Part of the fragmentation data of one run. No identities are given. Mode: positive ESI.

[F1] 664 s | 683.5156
m_z:389.263 intensity:100 | m_z:409.281 intensity:79 | m_z:409.780 intensity:56 | m_z:438.300 intensity:86 | m_z:438.802 intensity:58 | m_z:467.321 intensity:63 | m_z:496.342 intensity:55 | m_z:505.351 intensity:76 | m_z:621.439 intensity:65 | m_z:679.484 intensity:60

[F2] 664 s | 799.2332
m_z:377.237 intensity:7 | m_z:388.263 intensity:7 | m_z:389.265 intensity:7 | m_z:686.835 intensity:17 | m_z:687.156 intensity:7 | m_z:687.486 intensity:10 | m_z:750.206 intensity:9 | m_z:750.529 intensity:8 | m_z:795.579 intensity:7 | m_z:799.233 intensity:100

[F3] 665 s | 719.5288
m_z:175.139 intensity:86 | m_z:351.232 intensity:71 | m_z:409.779 intensity:62 | m_z:431.305 intensity:54 | m_z:460.315 intensity:53 | m_z:489.843 intensity:62 | m_z:491.338 intensity:52 | m_z:496.348 intensity:52 | m_z:547.369 intensity:50 | m_z:716.507 intensity:100

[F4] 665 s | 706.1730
m_z:409.275 intensity:13 | m_z:438.801 intensity:12 | m_z:525.375 intensity:15 | m_z:621.442 intensity:13 | m_z:686.826 intensity:34 | m_z:687.155 intensity:47 | m_z:687.501 intensity:12 | m_z:702.490 intensity:11 | m_z:702.835 intensity:13 | m_z:706.173 intensity:100

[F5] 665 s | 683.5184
m_z:389.263 intensity:70 | m_z:409.281 intensity:67 | m_z:409.783 intensity:59 | m_z:429.293 intensity:56 | m_z:438.302 intensity:63 | m_z:447.309 intensity:100 | m_z:467.323 intensity:96 | m_z:505.353 intensity:62 | m_z:621.439 intensity:73 | m_z:679.482 intensity:75

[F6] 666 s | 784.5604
m_z:179.130 intensity:8 | m_z:380.263 intensity:11 | m_z:431.292 intensity:9 | m_z:446.809 intensity:9 | m_z:447.308 intensity:8 | m_z:496.340 intensity:9 | m_z:735.856 intensity:17 | m_z:736.201 intensity:31 | m_z:736.512 intensity:10 | m_z:784.560 intensity:100

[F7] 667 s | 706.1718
m_z:438.303 intensity:12 | m_z:447.304 intensity:9 | m_z:496.344 intensity:8 | m_z:554.374 intensity:7 | m_z:563.393 intensity:7 | m_z:621.442 intensity:6 | m_z:686.824 intensity:11 | m_z:687.154 intensity:18 | m_z:687.500 intensity:7 | m_z:706.173 intensity:100

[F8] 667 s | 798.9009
m_z:151.091 intensity:8 | m_z:186.131 intensity:7 | m_z:351.242 intensity:6 | m_z:380.257 intensity:13 | m_z:438.324 intensity:7 | m_z:548.374 intensity:7 | m_z:548.871 intensity:6 | m_z:720.872 intensity:7 | m_z:750.857 intensity:8 | m_z:798.900 intensity:100

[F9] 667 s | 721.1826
m_z:389.263 intensity:3 | m_z:402.274 intensity:4 | m_z:438.299 intensity:3 | m_z:447.307 intensity:3 | m_z:460.316 intensity:2 | m_z:491.329 intensity:2 | m_z:505.349 intensity:2 | m_z:518.362 intensity:2 | m_z:621.438 intensity:3 | m_z:721.185 intensity:100

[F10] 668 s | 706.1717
m_z:389.262 intensity:8 | m_z:438.301 intensity:8 | m_z:447.309 intensity:5 | m_z:467.324 intensity:6 | m_z:467.822 intensity:5 | m_z:505.351 intensity:6 | m_z:621.440 intensity:8 | m_z:686.822 intensity:7 | m_z:687.159 intensity:7 | m_z:706.172 intensity:100

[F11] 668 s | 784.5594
m_z:87.048 intensity:5 | m_z:175.139 intensity:4 | m_z:496.365 intensity:4 | m_z:576.406 intensity:5 | m_z:583.909 intensity:5 | m_z:735.521 intensity:6 | m_z:735.848 intensity:11 | m_z:736.182 intensity:7 | m_z:736.526 intensity:5 | m_z:784.559 intensity:100

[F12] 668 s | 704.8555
m_z:389.266 intensity:46 | m_z:409.281 intensity:54 | m_z:438.306 intensity:60 | m_z:447.311 intensity:100 | m_z:467.324 intensity:45 | m_z:496.344 intensity:64 | m_z:505.354 intensity:42 | m_z:525.366 intensity:48 | m_z:701.832 intensity:50 | m_z:702.170 intensity:55

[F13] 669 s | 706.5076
m_z:371.256 intensity:4 | m_z:380.259 intensity:4 | m_z:409.280 intensity:6 | m_z:438.304 intensity:4 | m_z:447.310 intensity:5 | m_z:505.351 intensity:4 | m_z:525.364 intensity:3 | m_z:621.437 intensity:5 | m_z:679.485 intensity:4 | m_z:706.507 intensity:100

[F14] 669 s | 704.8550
m_z:117.095 intensity:53 | m_z:380.258 intensity:63 | m_z:389.264 intensity:74 | m_z:409.281 intensity:72 | m_z:438.302 intensity:100 | m_z:447.310 intensity:53 | m_z:467.321 intensity:55 | m_z:505.351 intensity:51 | m_z:563.395 intensity:62 | m_z:621.442 intensity:69

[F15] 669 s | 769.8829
m_z:99.083 intensity:8 | m_z:417.273 intensity:11 | m_z:446.300 intensity:7 | m_z:503.337 intensity:6 | m_z:504.847 intensity:8 | m_z:720.844 intensity:13 | m_z:721.183 intensity:21 | m_z:721.515 intensity:15 | m_z:721.850 intensity:9 | m_z:769.884 intensity:100

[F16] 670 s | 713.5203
m_z:371.254 intensity:64 | m_z:402.271 intensity:66 | m_z:431.295 intensity:60 | m_z:433.289 intensity:75 | m_z:438.305 intensity:100 | m_z:460.318 intensity:91 | m_z:489.341 intensity:81 | m_z:496.343 intensity:68 | m_z:525.371 intensity:66 | m_z:549.377 intensity:61

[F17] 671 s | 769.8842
m_z:157.131 intensity:4 | m_z:373.259 intensity:4 | m_z:446.804 intensity:4 | m_z:504.841 intensity:4 | m_z:540.374 intensity:5 | m_z:720.854 intensity:6 | m_z:721.174 intensity:8 | m_z:721.513 intensity:10 | m_z:721.856 intensity:5 | m_z:769.883 intensity:100

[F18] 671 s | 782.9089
m_z:158.101 intensity:100 | m_z:175.141 intensity:88 | m_z:313.215 intensity:99 | m_z:380.253 intensity:65 | m_z:468.314 intensity:70 | m_z:468.826 intensity:85 | m_z:504.347 intensity:65 | m_z:526.356 intensity:71 | m_z:622.441 intensity:74 | m_z:706.513 intensity:74

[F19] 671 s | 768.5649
m_z:117.095 intensity:24 | m_z:409.286 intensity:33 | m_z:463.304 intensity:30 | m_z:475.329 intensity:26 | m_z:504.350 intensity:23 | m_z:621.441 intensity:31 | m_z:720.848 intensity:100 | m_z:721.184 intensity:58 | m_z:721.515 intensity:69 | m_z:721.846 intensity:39

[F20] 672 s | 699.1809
m_z:389.265 intensity:79 | m_z:409.280 intensity:100 | m_z:438.304 intensity:74 | m_z:447.309 intensity:58 | m_z:467.325 intensity:69 | m_z:467.826 intensity:76 | m_z:497.349 intensity:64 | m_z:525.367 intensity:91 | m_z:563.403 intensity:65 | m_z:583.418 intensity:53

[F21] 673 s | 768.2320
m_z:446.298 intensity:39 | m_z:460.322 intensity:35 | m_z:463.297 intensity:35 | m_z:475.321 intensity:44 | m_z:496.350 intensity:40 | m_z:496.849 intensity:39 | m_z:720.847 intensity:100 | m_z:721.188 intensity:70 | m_z:721.514 intensity:97 | m_z:721.856 intensity:64

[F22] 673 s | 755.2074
m_z:117.095 intensity:6 | m_z:337.220 intensity:6 | m_z:419.277 intensity:7 | m_z:680.486 intensity:7 | m_z:706.176 intensity:18 | m_z:706.509 intensity:31 | m_z:706.842 intensity:27 | m_z:707.176 intensity:9 | m_z:707.840 intensity:9 | m_z:755.208 intensity:100

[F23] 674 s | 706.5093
m_z:389.266 intensity:3 | m_z:409.278 intensity:5 | m_z:438.302 intensity:4 | m_z:447.310 intensity:4 | m_z:467.326 intensity:3 | m_z:496.345 intensity:3 | m_z:563.397 intensity:2 | m_z:621.440 intensity:3 | m_z:679.485 intensity:4 | m_z:706.509 intensity:100

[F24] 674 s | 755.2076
m_z:419.275 intensity:6 | m_z:424.291 intensity:6 | m_z:453.308 intensity:5 | m_z:583.414 intensity:7 | m_z:706.175 intensity:14 | m_z:706.509 intensity:24 | m_z:706.838 intensity:32 | m_z:707.177 intensity:9 | m_z:707.517 intensity:7 | m_z:755.206 intensity:100

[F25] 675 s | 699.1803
m_z:117.096 intensity:67 | m_z:233.183 intensity:71 | m_z:380.260 intensity:73 | m_z:389.266 intensity:100 | m_z:438.303 intensity:74 | m_z:447.308 intensity:78 | m_z:467.322 intensity:85 | m_z:496.345 intensity:59 | m_z:505.353 intensity:61 | m_z:563.396 intensity:50

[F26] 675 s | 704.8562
m_z:380.260 intensity:55 | m_z:389.267 intensity:100 | m_z:409.282 intensity:80 | m_z:438.306 intensity:83 | m_z:447.308 intensity:99 | m_z:467.326 intensity:71 | m_z:496.348 intensity:51 | m_z:505.354 intensity:64 | m_z:621.438 intensity:62 | m_z:679.484 intensity:60

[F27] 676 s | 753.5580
m_z:342.233 intensity:16 | m_z:366.242 intensity:19 | m_z:380.758 intensity:16 | m_z:438.312 intensity:18 | m_z:482.329 intensity:23 | m_z:511.353 intensity:16 | m_z:706.174 intensity:100 | m_z:706.506 intensity:73 | m_z:706.843 intensity:79 | m_z:707.177 intensity:32

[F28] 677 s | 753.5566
m_z:186.130 intensity:22 | m_z:380.257 intensity:19 | m_z:395.266 intensity:16 | m_z:438.299 intensity:33 | m_z:453.307 intensity:24 | m_z:482.838 intensity:16 | m_z:706.176 intensity:100 | m_z:706.506 intensity:98 | m_z:706.844 intensity:85 | m_z:707.176 intensity:35

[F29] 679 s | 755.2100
m_z:395.274 intensity:4 | m_z:424.291 intensity:4 | m_z:453.306 intensity:5 | m_z:453.813 intensity:4 | m_z:467.827 intensity:4 | m_z:482.330 intensity:4 | m_z:706.176 intensity:6 | m_z:706.511 intensity:6 | m_z:706.844 intensity:9 | m_z:755.209 intensity:100

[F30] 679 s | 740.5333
m_z:175.141 intensity:7 | m_z:317.197 intensity:7 | m_z:322.211 intensity:7 | m_z:431.296 intensity:6 | m_z:433.295 intensity:7 | m_z:467.326 intensity:8 | m_z:489.341 intensity:11 | m_z:720.844 intensity:8 | m_z:737.524 intensity:13 | m_z:740.531 intensity:100

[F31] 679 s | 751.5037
m_z:361.232 intensity:24 | m_z:409.281 intensity:31 | m_z:447.312 intensity:24 | m_z:453.311 intensity:24 | m_z:496.345 intensity:23 | m_z:569.399 intensity:23 | m_z:706.180 intensity:81 | m_z:706.511 intensity:100 | m_z:706.844 intensity:61 | m_z:707.176 intensity:47

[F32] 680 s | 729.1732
m_z:197.120 intensity:18 | m_z:706.177 intensity:83 | m_z:706.508 intensity:100 | m_z:706.846 intensity:61 | m_z:707.186 intensity:35 | m_z:725.521 intensity:46 | m_z:725.860 intensity:52 | m_z:726.190 intensity:75 | m_z:726.522 intensity:29 | m_z:726.866 intensity:17

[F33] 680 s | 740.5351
m_z:373.255 intensity:3 | m_z:389.265 intensity:5 | m_z:409.284 intensity:4 | m_z:431.297 intensity:6 | m_z:438.804 intensity:4 | m_z:489.342 intensity:5 | m_z:525.364 intensity:4 | m_z:720.844 intensity:4 | m_z:737.530 intensity:5 | m_z:740.534 intensity:100

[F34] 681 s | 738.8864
m_z:117.095 intensity:69 | m_z:402.276 intensity:81 | m_z:431.302 intensity:72 | m_z:460.315 intensity:87 | m_z:460.819 intensity:82 | m_z:467.328 intensity:96 | m_z:496.346 intensity:62 | m_z:549.391 intensity:66 | m_z:666.477 intensity:60 | m_z:736.194 intensity:100

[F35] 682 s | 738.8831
m_z:117.094 intensity:74 | m_z:175.139 intensity:64 | m_z:402.282 intensity:59 | m_z:431.295 intensity:100 | m_z:438.306 intensity:62 | m_z:467.324 intensity:93 | m_z:489.341 intensity:66 | m_z:491.337 intensity:60 | m_z:549.384 intensity:59 | m_z:737.015 intensity:61

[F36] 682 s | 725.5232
m_z:186.131 intensity:7 | m_z:389.265 intensity:8 | m_z:438.303 intensity:6 | m_z:467.332 intensity:8 | m_z:505.351 intensity:8 | m_z:563.404 intensity:8 | m_z:706.175 intensity:11 | m_z:706.511 intensity:13 | m_z:706.848 intensity:8 | m_z:725.524 intensity:100

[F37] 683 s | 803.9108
m_z:373.255 intensity:12 | m_z:482.324 intensity:10 | m_z:496.351 intensity:11 | m_z:553.872 intensity:9 | m_z:706.184 intensity:12 | m_z:755.214 intensity:24 | m_z:755.541 intensity:22 | m_z:755.882 intensity:23 | m_z:756.549 intensity:10 | m_z:803.914 intensity:100

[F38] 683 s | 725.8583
m_z:371.256 intensity:6 | m_z:409.287 intensity:5 | m_z:438.308 intensity:6 | m_z:447.312 intensity:7 | m_z:467.326 intensity:4 | m_z:496.345 intensity:8 | m_z:496.849 intensity:4 | m_z:706.173 intensity:6 | m_z:706.513 intensity:5 | m_z:725.859 intensity:100

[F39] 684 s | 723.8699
m_z:409.283 intensity:100 | m_z:438.306 intensity:85 | m_z:447.309 intensity:77 | m_z:467.327 intensity:60 | m_z:505.349 intensity:80 | m_z:563.399 intensity:61 | m_z:679.486 intensity:76 | m_z:720.854 intensity:66 | m_z:721.521 intensity:76 | m_z:721.849 intensity:66

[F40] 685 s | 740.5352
m_z:373.248 intensity:3 | m_z:375.249 intensity:3 | m_z:402.275 intensity:4 | m_z:431.300 intensity:3 | m_z:496.348 intensity:3 | m_z:547.387 intensity:3 | m_z:605.424 intensity:3 | m_z:723.513 intensity:4 | m_z:737.530 intensity:3 | m_z:740.536 intensity:100

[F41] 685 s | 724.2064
m_z:389.263 intensity:70 | m_z:409.287 intensity:49 | m_z:438.308 intensity:82 | m_z:438.809 intensity:57 | m_z:447.312 intensity:64 | m_z:467.322 intensity:62 | m_z:496.346 intensity:53 | m_z:505.353 intensity:43 | m_z:525.369 intensity:100 | m_z:621.446 intensity:41

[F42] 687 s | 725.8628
m_z:380.264 intensity:3 | m_z:409.285 intensity:5 | m_z:409.794 intensity:3 | m_z:438.308 intensity:6 | m_z:447.313 intensity:4 | m_z:467.329 intensity:5 | m_z:505.358 intensity:3 | m_z:525.372 intensity:4 | m_z:583.422 intensity:3 | m_z:725.862 intensity:100

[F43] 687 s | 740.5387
m_z:179.126 intensity:3 | m_z:373.252 intensity:3 | m_z:409.284 intensity:4 | m_z:431.299 intensity:4 | m_z:460.822 intensity:3 | m_z:505.362 intensity:3 | m_z:518.371 intensity:3 | m_z:549.383 intensity:3 | m_z:679.491 intensity:4 | m_z:740.539 intensity:100

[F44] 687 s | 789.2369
m_z:117.094 intensity:10 | m_z:417.775 intensity:8 | m_z:431.303 intensity:10 | m_z:475.334 intensity:12 | m_z:740.199 intensity:19 | m_z:740.539 intensity:24 | m_z:740.872 intensity:9 | m_z:741.202 intensity:11 | m_z:741.530 intensity:11 | m_z:789.236 intensity:100

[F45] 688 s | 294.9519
m_z:98.965 intensity:12 | m_z:115.969 intensity:76 | m_z:117.964 intensity:100 | m_z:119.961 intensity:35 | m_z:122.102 intensity:11 | m_z:133.979 intensity:23 | m_z:150.135 intensity:11 | m_z:205.105 intensity:11 | m_z:229.967 intensity:19 | m_z:231.958 intensity:13

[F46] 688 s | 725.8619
m_z:186.133 intensity:3 | m_z:409.286 intensity:3 | m_z:409.783 intensity:3 | m_z:438.306 intensity:3 | m_z:447.313 intensity:3 | m_z:467.327 intensity:5 | m_z:496.349 intensity:4 | m_z:505.353 intensity:3 | m_z:563.397 intensity:3 | m_z:725.862 intensity:100

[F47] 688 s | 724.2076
m_z:380.263 intensity:78 | m_z:389.269 intensity:82 | m_z:409.283 intensity:100 | m_z:438.308 intensity:79 | m_z:447.312 intensity:63 | m_z:467.328 intensity:66 | m_z:496.352 intensity:77 | m_z:505.357 intensity:75 | m_z:525.371 intensity:88 | m_z:679.487 intensity:88

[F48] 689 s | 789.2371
m_z:438.297 intensity:6 | m_z:446.306 intensity:7 | m_z:496.850 intensity:6 | m_z:725.520 intensity:8 | m_z:740.202 intensity:14 | m_z:740.533 intensity:21 | m_z:740.870 intensity:14 | m_z:741.550 intensity:8 | m_z:781.553 intensity:7 | m_z:789.239 intensity:100

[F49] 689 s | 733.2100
m_z:175.139 intensity:96 | m_z:186.133 intensity:82 | m_z:402.273 intensity:75 | m_z:447.321 intensity:100 | m_z:460.318 intensity:83 | m_z:467.329 intensity:86 | m_z:518.361 intensity:74 | m_z:621.446 intensity:85 | m_z:723.513 intensity:99 | m_z:730.846 intensity:77

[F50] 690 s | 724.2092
m_z:117.097 intensity:68 | m_z:313.212 intensity:50 | m_z:380.262 intensity:66 | m_z:389.267 intensity:74 | m_z:409.287 intensity:73 | m_z:438.305 intensity:77 | m_z:447.312 intensity:75 | m_z:467.329 intensity:100 | m_z:496.349 intensity:90 | m_z:679.490 intensity:58

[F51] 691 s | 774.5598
m_z:389.264 intensity:6 | m_z:482.327 intensity:7 | m_z:525.868 intensity:7 | m_z:725.527 intensity:27 | m_z:725.860 intensity:42 | m_z:726.191 intensity:29 | m_z:726.525 intensity:25 | m_z:726.869 intensity:7 | m_z:727.199 intensity:7 | m_z:774.559 intensity:100

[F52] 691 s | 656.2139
m_z:117.097 intensity:40 | m_z:224.156 intensity:21 | m_z:343.228 intensity:21 | m_z:349.204 intensity:25 | m_z:380.755 intensity:20 | m_z:438.794 intensity:24 | m_z:447.309 intensity:38 | m_z:482.335 intensity:22 | m_z:581.374 intensity:23 | m_z:656.210 intensity:100

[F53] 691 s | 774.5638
m_z:117.096 intensity:6 | m_z:482.830 intensity:5 | m_z:491.347 intensity:5 | m_z:525.376 intensity:5 | m_z:725.528 intensity:24 | m_z:725.857 intensity:22 | m_z:726.198 intensity:27 | m_z:726.533 intensity:14 | m_z:726.863 intensity:8 | m_z:774.565 intensity:100

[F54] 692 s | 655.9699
m_z:81.073 intensity:34 | m_z:158.975 intensity:33 | m_z:215.159 intensity:53 | m_z:418.267 intensity:34 | m_z:466.308 intensity:80 | m_z:496.362 intensity:40 | m_z:581.392 intensity:38 | m_z:592.400 intensity:37 | m_z:621.451 intensity:66 | m_z:655.969 intensity:100

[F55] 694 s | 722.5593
m_z:380.266 intensity:69 | m_z:389.271 intensity:76 | m_z:409.286 intensity:93 | m_z:438.308 intensity:100 | m_z:447.313 intensity:100 | m_z:467.332 intensity:73 | m_z:496.353 intensity:81 | m_z:505.360 intensity:77 | m_z:525.373 intensity:64 | m_z:679.494 intensity:67

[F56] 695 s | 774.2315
m_z:366.243 intensity:7 | m_z:409.286 intensity:6 | m_z:438.313 intensity:5 | m_z:453.827 intensity:5 | m_z:482.335 intensity:8 | m_z:725.528 intensity:27 | m_z:725.858 intensity:26 | m_z:726.202 intensity:24 | m_z:726.529 intensity:13 | m_z:774.229 intensity:100

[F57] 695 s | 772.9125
m_z:117.095 intensity:20 | m_z:409.278 intensity:26 | m_z:424.291 intensity:36 | m_z:453.318 intensity:23 | m_z:511.360 intensity:20 | m_z:598.924 intensity:21 | m_z:725.529 intensity:88 | m_z:725.862 intensity:100 | m_z:726.198 intensity:63 | m_z:726.526 intensity:77

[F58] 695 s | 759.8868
m_z:175.137 intensity:12 | m_z:438.815 intensity:16 | m_z:518.369 intensity:14 | m_z:576.916 intensity:15 | m_z:583.437 intensity:13 | m_z:723.515 intensity:11 | m_z:740.209 intensity:11 | m_z:740.547 intensity:19 | m_z:755.347 intensity:11 | m_z:759.891 intensity:100

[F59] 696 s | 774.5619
m_z:409.283 intensity:5 | m_z:424.295 intensity:7 | m_z:447.313 intensity:7 | m_z:569.401 intensity:7 | m_z:725.532 intensity:7 | m_z:725.863 intensity:14 | m_z:726.196 intensity:13 | m_z:726.524 intensity:7 | m_z:726.864 intensity:5 | m_z:774.564 intensity:100

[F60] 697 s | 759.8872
m_z:117.098 intensity:8 | m_z:313.208 intensity:10 | m_z:433.294 intensity:8 | m_z:524.360 intensity:7 | m_z:547.394 intensity:8 | m_z:605.411 intensity:7 | m_z:737.528 intensity:8 | m_z:740.198 intensity:9 | m_z:740.527 intensity:11 | m_z:759.889 intensity:100

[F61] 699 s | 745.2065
m_z:438.802 intensity:9 | m_z:467.820 intensity:11 | m_z:525.377 intensity:11 | m_z:554.404 intensity:10 | m_z:563.397 intensity:11 | m_z:725.521 intensity:17 | m_z:725.855 intensity:38 | m_z:726.245 intensity:13 | m_z:741.536 intensity:11 | m_z:745.206 intensity:100

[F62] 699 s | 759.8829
m_z:389.263 intensity:5 | m_z:403.274 intensity:5 | m_z:409.280 intensity:5 | m_z:467.326 intensity:5 | m_z:467.826 intensity:4 | m_z:489.843 intensity:5 | m_z:491.342 intensity:4 | m_z:496.347 intensity:4 | m_z:714.736 intensity:5 | m_z:759.881 intensity:100

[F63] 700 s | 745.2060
m_z:380.253 intensity:7 | m_z:389.270 intensity:8 | m_z:438.300 intensity:7 | m_z:467.329 intensity:7 | m_z:621.441 intensity:7 | m_z:725.519 intensity:12 | m_z:725.855 intensity:18 | m_z:726.199 intensity:7 | m_z:737.537 intensity:8 | m_z:745.205 intensity:100

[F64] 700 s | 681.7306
m_z:177.118 intensity:17 | m_z:343.886 intensity:16 | m_z:396.259 intensity:17 | m_z:417.287 intensity:16 | m_z:468.319 intensity:17 | m_z:518.360 intensity:21 | m_z:519.347 intensity:17 | m_z:569.418 intensity:17 | m_z:642.441 intensity:22 | m_z:681.728 intensity:100

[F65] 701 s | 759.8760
m_z:219.165 intensity:5 | m_z:273.190 intensity:4 | m_z:344.229 intensity:4 | m_z:380.256 intensity:4 | m_z:431.287 intensity:5 | m_z:431.792 intensity:4 | m_z:460.310 intensity:4 | m_z:467.322 intensity:4 | m_z:605.426 intensity:5 | m_z:759.875 intensity:100

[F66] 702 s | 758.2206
m_z:186.127 intensity:73 | m_z:197.122 intensity:65 | m_z:409.281 intensity:79 | m_z:431.291 intensity:77 | m_z:438.293 intensity:88 | m_z:460.310 intensity:58 | m_z:467.321 intensity:71 | m_z:467.827 intensity:64 | m_z:489.342 intensity:58 | m_z:547.378 intensity:100

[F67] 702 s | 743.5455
m_z:175.137 intensity:40 | m_z:409.781 intensity:36 | m_z:438.304 intensity:61 | m_z:467.320 intensity:49 | m_z:496.341 intensity:47 | m_z:496.843 intensity:37 | m_z:525.367 intensity:43 | m_z:740.192 intensity:43 | m_z:740.269 intensity:50 | m_z:740.523 intensity:100

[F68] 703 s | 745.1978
m_z:389.256 intensity:5 | m_z:409.274 intensity:5 | m_z:409.781 intensity:4 | m_z:438.300 intensity:6 | m_z:447.303 intensity:4 | m_z:467.325 intensity:5 | m_z:525.364 intensity:7 | m_z:563.383 intensity:5 | m_z:737.520 intensity:8 | m_z:745.197 intensity:100

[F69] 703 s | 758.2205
m_z:380.758 intensity:77 | m_z:431.289 intensity:56 | m_z:460.311 intensity:68 | m_z:489.836 intensity:57 | m_z:496.339 intensity:67 | m_z:496.834 intensity:68 | m_z:505.350 intensity:79 | m_z:525.363 intensity:90 | m_z:547.371 intensity:100 | m_z:622.440 intensity:70

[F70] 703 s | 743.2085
m_z:380.249 intensity:55 | m_z:389.265 intensity:58 | m_z:409.781 intensity:69 | m_z:438.301 intensity:90 | m_z:447.307 intensity:54 | m_z:467.320 intensity:100 | m_z:467.817 intensity:67 | m_z:496.340 intensity:88 | m_z:496.846 intensity:59 | m_z:583.406 intensity:49

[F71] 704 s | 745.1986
m_z:186.128 intensity:3 | m_z:380.254 intensity:4 | m_z:409.277 intensity:4 | m_z:438.300 intensity:3 | m_z:447.306 intensity:3 | m_z:467.322 intensity:5 | m_z:496.347 intensity:5 | m_z:505.348 intensity:3 | m_z:554.382 intensity:3 | m_z:745.199 intensity:100

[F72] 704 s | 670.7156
m_z:158.967 intensity:21 | m_z:165.111 intensity:13 | m_z:300.684 intensity:12 | m_z:460.309 intensity:11 | m_z:489.333 intensity:11 | m_z:585.060 intensity:12 | m_z:635.437 intensity:12 | m_z:667.416 intensity:28 | m_z:668.427 intensity:14 | m_z:670.719 intensity:100

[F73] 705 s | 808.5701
m_z:359.228 intensity:16 | m_z:388.760 intensity:16 | m_z:496.345 intensity:29 | m_z:745.159 intensity:22 | m_z:745.206 intensity:25 | m_z:759.546 intensity:30 | m_z:759.878 intensity:57 | m_z:760.200 intensity:21 | m_z:760.536 intensity:19 | m_z:808.577 intensity:100

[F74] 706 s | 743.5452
m_z:117.095 intensity:76 | m_z:175.139 intensity:76 | m_z:342.226 intensity:65 | m_z:409.277 intensity:100 | m_z:467.322 intensity:71 | m_z:467.822 intensity:73 | m_z:525.367 intensity:64 | m_z:554.386 intensity:94 | m_z:737.524 intensity:67 | m_z:738.526 intensity:65

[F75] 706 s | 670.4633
m_z:173.107 intensity:29 | m_z:197.121 intensity:35 | m_z:342.248 intensity:26 | m_z:387.917 intensity:44 | m_z:524.004 intensity:26 | m_z:577.381 intensity:29 | m_z:620.277 intensity:27 | m_z:667.426 intensity:32 | m_z:668.411 intensity:41 | m_z:670.460 intensity:100

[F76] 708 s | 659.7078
m_z:121.072 intensity:14 | m_z:175.061 intensity:14 | m_z:197.124 intensity:14 | m_z:229.149 intensity:14 | m_z:411.267 intensity:14 | m_z:474.986 intensity:14 | m_z:482.839 intensity:21 | m_z:483.345 intensity:17 | m_z:489.317 intensity:20 | m_z:659.708 intensity:100

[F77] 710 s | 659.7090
m_z:157.110 intensity:15 | m_z:184.983 intensity:14 | m_z:221.017 intensity:14 | m_z:249.187 intensity:15 | m_z:345.216 intensity:22 | m_z:431.788 intensity:14 | m_z:467.325 intensity:19 | m_z:468.329 intensity:17 | m_z:656.608 intensity:15 | m_z:659.710 intensity:100

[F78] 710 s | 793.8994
m_z:540.868 intensity:10 | m_z:549.383 intensity:9 | m_z:563.391 intensity:8 | m_z:744.871 intensity:18 | m_z:745.194 intensity:41 | m_z:745.535 intensity:31 | m_z:745.874 intensity:15 | m_z:746.199 intensity:13 | m_z:767.559 intensity:8 | m_z:793.896 intensity:100

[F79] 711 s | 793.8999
m_z:117.093 intensity:8 | m_z:366.236 intensity:9 | m_z:482.326 intensity:15 | m_z:511.340 intensity:8 | m_z:744.865 intensity:22 | m_z:745.199 intensity:27 | m_z:745.536 intensity:40 | m_z:745.870 intensity:25 | m_z:746.212 intensity:11 | m_z:793.904 intensity:100

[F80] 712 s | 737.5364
m_z:117.093 intensity:54 | m_z:351.233 intensity:59 | m_z:380.257 intensity:55 | m_z:438.305 intensity:50 | m_z:438.801 intensity:46 | m_z:467.323 intensity:57 | m_z:496.348 intensity:100 | m_z:496.850 intensity:47 | m_z:505.349 intensity:47 | m_z:525.369 intensity:66

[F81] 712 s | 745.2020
m_z:380.259 intensity:3 | m_z:409.277 intensity:5 | m_z:438.301 intensity:5 | m_z:447.306 intensity:4 | m_z:467.325 intensity:5 | m_z:496.343 intensity:3 | m_z:496.846 intensity:4 | m_z:583.416 intensity:3 | m_z:737.531 intensity:3 | m_z:745.202 intensity:100

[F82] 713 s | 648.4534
m_z:117.098 intensity:79 | m_z:158.968 intensity:49 | m_z:352.229 intensity:71 | m_z:380.256 intensity:73 | m_z:431.281 intensity:55 | m_z:496.846 intensity:41 | m_z:525.371 intensity:72 | m_z:540.376 intensity:50 | m_z:630.931 intensity:40 | m_z:648.454 intensity:100

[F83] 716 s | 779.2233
m_z:117.092 intensity:10 | m_z:157.108 intensity:14 | m_z:373.247 intensity:13 | m_z:402.267 intensity:10 | m_z:409.277 intensity:12 | m_z:438.300 intensity:12 | m_z:525.361 intensity:17 | m_z:737.540 intensity:10 | m_z:760.195 intensity:10 | m_z:779.223 intensity:100

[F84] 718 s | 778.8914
m_z:233.182 intensity:12 | m_z:402.262 intensity:11 | m_z:431.291 intensity:12 | m_z:438.804 intensity:12 | m_z:460.314 intensity:13 | m_z:496.339 intensity:13 | m_z:518.348 intensity:21 | m_z:576.919 intensity:11 | m_z:723.505 intensity:10 | m_z:778.886 intensity:100

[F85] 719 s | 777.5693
m_z:273.193 intensity:57 | m_z:431.297 intensity:65 | m_z:489.333 intensity:86 | m_z:505.343 intensity:100 | m_z:517.349 intensity:71 | m_z:518.855 intensity:63 | m_z:525.855 intensity:57 | m_z:583.920 intensity:60 | m_z:723.490 intensity:79 | m_z:737.522 intensity:66

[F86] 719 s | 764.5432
m_z:438.289 intensity:9 | m_z:496.343 intensity:10 | m_z:525.368 intensity:13 | m_z:554.388 intensity:9 | m_z:554.885 intensity:7 | m_z:563.383 intensity:6 | m_z:737.519 intensity:7 | m_z:744.881 intensity:9 | m_z:745.870 intensity:7 | m_z:764.542 intensity:100

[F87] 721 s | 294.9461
m_z:90.977 intensity:22 | m_z:115.967 intensity:100 | m_z:117.963 intensity:40 | m_z:119.957 intensity:36 | m_z:123.035 intensity:15 | m_z:133.977 intensity:35 | m_z:135.971 intensity:26 | m_z:147.962 intensity:12 | m_z:211.951 intensity:18 | m_z:229.961 intensity:27

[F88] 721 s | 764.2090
m_z:342.728 intensity:15 | m_z:380.750 intensity:12 | m_z:389.259 intensity:13 | m_z:409.276 intensity:12 | m_z:438.297 intensity:24 | m_z:467.312 intensity:17 | m_z:496.341 intensity:25 | m_z:496.843 intensity:14 | m_z:554.388 intensity:12 | m_z:764.207 intensity:100

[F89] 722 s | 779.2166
m_z:117.094 intensity:4 | m_z:186.127 intensity:4 | m_z:438.294 intensity:5 | m_z:460.313 intensity:8 | m_z:460.806 intensity:4 | m_z:467.313 intensity:5 | m_z:489.328 intensity:7 | m_z:518.356 intensity:5 | m_z:576.894 intensity:4 | m_z:779.217 intensity:100

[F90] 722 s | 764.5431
m_z:186.130 intensity:6 | m_z:302.214 intensity:6 | m_z:447.297 intensity:9 | m_z:467.321 intensity:10 | m_z:467.823 intensity:7 | m_z:524.350 intensity:6 | m_z:525.359 intensity:6 | m_z:583.408 intensity:6 | m_z:679.464 intensity:7 | m_z:764.541 intensity:100

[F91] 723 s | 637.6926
m_z:261.127 intensity:19 | m_z:323.203 intensity:22 | m_z:380.240 intensity:26 | m_z:388.264 intensity:24 | m_z:408.262 intensity:19 | m_z:463.296 intensity:23 | m_z:468.302 intensity:19 | m_z:497.677 intensity:21 | m_z:585.061 intensity:20 | m_z:637.694 intensity:100

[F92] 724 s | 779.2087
m_z:186.127 intensity:6 | m_z:208.140 intensity:7 | m_z:402.260 intensity:7 | m_z:433.277 intensity:8 | m_z:447.294 intensity:7 | m_z:467.313 intensity:6 | m_z:489.324 intensity:9 | m_z:525.349 intensity:8 | m_z:721.499 intensity:7 | m_z:779.211 intensity:100

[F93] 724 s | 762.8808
m_z:157.123 intensity:28 | m_z:351.228 intensity:34 | m_z:400.283 intensity:29 | m_z:409.273 intensity:66 | m_z:438.292 intensity:100 | m_z:447.293 intensity:39 | m_z:496.336 intensity:47 | m_z:563.374 intensity:29 | m_z:679.469 intensity:59 | m_z:737.505 intensity:31

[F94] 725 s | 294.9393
m_z:102.114 intensity:12 | m_z:115.963 intensity:77 | m_z:116.972 intensity:13 | m_z:117.959 intensity:100 | m_z:119.953 intensity:49 | m_z:131.064 intensity:12 | m_z:133.977 intensity:42 | m_z:158.962 intensity:17 | m_z:211.949 intensity:19 | m_z:229.953 intensity:15

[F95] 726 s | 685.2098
m_z:89.058 intensity:20 | m_z:438.279 intensity:18 | m_z:445.280 intensity:17 | m_z:467.805 intensity:21 | m_z:482.313 intensity:20 | m_z:505.829 intensity:18 | m_z:526.341 intensity:26 | m_z:599.383 intensity:21 | m_z:667.443 intensity:15 | m_z:685.208 intensity:100

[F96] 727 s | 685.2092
m_z:257.830 intensity:16 | m_z:364.239 intensity:16 | m_z:416.801 intensity:16 | m_z:438.282 intensity:21 | m_z:541.355 intensity:22 | m_z:541.850 intensity:16 | m_z:554.862 intensity:23 | m_z:614.738 intensity:16 | m_z:621.407 intensity:23 | m_z:685.211 intensity:100

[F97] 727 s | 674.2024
m_z:177.119 intensity:25 | m_z:217.102 intensity:23 | m_z:339.145 intensity:18 | m_z:405.250 intensity:17 | m_z:417.257 intensity:19 | m_z:453.290 intensity:20 | m_z:467.335 intensity:20 | m_z:641.434 intensity:19 | m_z:670.417 intensity:17 | m_z:674.205 intensity:100

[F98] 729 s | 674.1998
m_z:244.162 intensity:18 | m_z:405.858 intensity:12 | m_z:406.259 intensity:21 | m_z:441.286 intensity:13 | m_z:453.298 intensity:12 | m_z:548.347 intensity:17 | m_z:577.365 intensity:15 | m_z:605.900 intensity:15 | m_z:626.031 intensity:12 | m_z:674.201 intensity:100

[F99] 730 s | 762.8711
m_z:186.123 intensity:77 | m_z:313.197 intensity:62 | m_z:409.267 intensity:59 | m_z:438.286 intensity:100 | m_z:447.291 intensity:70 | m_z:467.307 intensity:93 | m_z:505.334 intensity:92 | m_z:525.349 intensity:73 | m_z:621.412 intensity:70 | m_z:737.500 intensity:77

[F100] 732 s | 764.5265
m_z:380.242 intensity:7 | m_z:380.750 intensity:4 | m_z:409.265 intensity:4 | m_z:438.287 intensity:8 | m_z:447.291 intensity:6 | m_z:467.310 intensity:5 | m_z:496.334 intensity:5 | m_z:496.834 intensity:5 | m_z:583.386 intensity:5 | m_z:764.527 intensity:100

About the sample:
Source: Mus musculus
Mass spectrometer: maXis
Treatment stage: Post-treatment
Treatment: drinking water only (control)
Material: feces
Time: day after treatment: d11
Method: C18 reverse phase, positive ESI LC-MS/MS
